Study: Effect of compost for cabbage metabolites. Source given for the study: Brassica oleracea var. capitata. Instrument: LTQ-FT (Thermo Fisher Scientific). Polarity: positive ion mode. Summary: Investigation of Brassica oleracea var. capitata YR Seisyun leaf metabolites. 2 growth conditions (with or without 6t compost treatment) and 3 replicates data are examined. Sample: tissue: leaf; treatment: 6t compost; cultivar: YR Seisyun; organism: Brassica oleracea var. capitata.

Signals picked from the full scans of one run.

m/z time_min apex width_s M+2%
811.876 40.84 1.1e4 20 -
339.345 40.87 3.2e4 13 -
308.000 40.87 2.9e4 31 -
778.523 40.87 2.8e4 38 -
1495.782 40.87 1.5e4 118 -
725.493 40.87 8.9e3 22 -
405.447 40.87 8.6e3 13 -
382.029 40.90 2.9e4 15 -
379.043 40.90 1.1e4 9 -
1101.765 40.90 1.0e4 24 -
376.287 40.90 1.0e4 60 -
559.363 40.90 1.0e4 50 -
609.291 40.93 4.4e4 42 -
811.901 40.93 1.0e4 33 -
609.236 40.96 6.8e3 46 -
315.093 40.99 1.8e4 31 -
726.377 40.99 1.3e4 41 -
117.590 40.99 1.3e4 36 -
739.455 40.99 1.0e4 29 -
266.232 41.02 3.3e4 20 -
733.464 41.02 1.4e4 107 -
189.019 41.02 1.3e4 33 -
696.468 41.02 1.1e4 22 -
611.264 41.02 1.1e4 45 -
223.519 41.02 9.3e3 23 -
1139.571 41.02 8.5e3 74 -
551.853 41.05 2.7e4 98 -
117.589 41.05 1.2e4 31 -
541.281 41.08 3.8e4 101 -
327.271 41.08 1.6e4 22 -
810.956 41.08 7.8e3 36 -
480.157 41.14 1.3e4 31 -
493.117 41.14 1.3e4 33 -
710.475 41.14 1.2e4 11 -
188.019 41.17 2.3e4 16 -
189.017 41.17 1.5e4 45 -
189.015 41.17 1.3e4 41 -
454.291 41.20 3.4e4 5 -
339.345 41.23 3.6e4 14 -
253.086 41.23 1.9e4 9 -
818.914 41.23 1.7e4 159 -
405.447 41.23 9.8e3 14 -
778.573 41.23 9.0e3 52 -
780.557 41.23 8.7e3 47 -
327.271 41.26 1.2e4 9 -
378.018 41.26 1.0e4 20 -
1218.776 41.29 1.3e4 14 -
1119.766 41.29 8.4e3 23 -
266.232 41.35 3.6e4 30 -
308.000 41.35 2.5e4 16 -
812.419 41.35 1.3e4 37 -
311.995 41.35 9.4e3 19 -
304.645 41.35 7.4e3 27 -
309.997 41.37 2.5e4 20 -
389.259 41.37 1.0e4 91 -
540.928 41.37 1.0e4 127 -
778.499 41.40 3.3e4 119 -
382.029 41.40 3.1e4 80 -
304.646 41.40 8.6e3 30 -
338.339 41.43 2.7e4 84 -
778.558 41.43 1.4e4 46 -
780.544 41.46 3.0e4 46 -
541.615 41.46 1.5e4 34 -
684.466 41.46 9.6e3 12 -
378.018 41.46 8.7e3 28 -
469.339 41.46 7.7e3 27 -
358.368 41.49 2.4e4 11 -
308.000 41.49 2.3e4 14 -
315.093 41.49 1.3e4 18 -
540.603 41.49 1.3e4 37 -
811.902 41.49 1.2e4 10 -
376.021 41.49 1.0e4 37 -
327.271 41.52 1.7e4 59 -
309.997 41.52 1.6e4 7 -
379.044 41.52 1.2e4 26 -
707.435 41.52 9.3e3 12 -
714.506 41.52 7.0e3 16 -
345.281 41.58 1.2e4 46 -
665.494 41.58 9.5e3 9 -
235.165 41.58 9.4e3 35 -
189.019 41.58 9.2e3 21 -
758.570 41.58 8.4e3 21 -
341.250 41.61 1.2e4 28 -
779.503 41.64 2.0e4 65 -
338.334 41.64 1.9e4 117 -
727.329 41.64 1.1e4 77 -
726.340 41.64 9.8e3 32 -
188.019 41.67 2.2e4 20 -
779.526 41.67 1.6e4 16 -
223.519 41.67 1.0e4 16 -
541.273 41.67 1.0e4 11 -
224.185 41.67 8.7e3 23 -
376.287 41.70 8.9e3 28 -
540.622 41.70 8.8e3 55 -
810.453 41.73 9.2e3 78 -
381.035 41.76 4.2e4 30 -
188.019 41.79 2.4e4 39 -
381.026 41.82 6.7e3 12 -
266.232 41.84 3.4e4 18 -
309.997 41.84 2.0e4 20 -
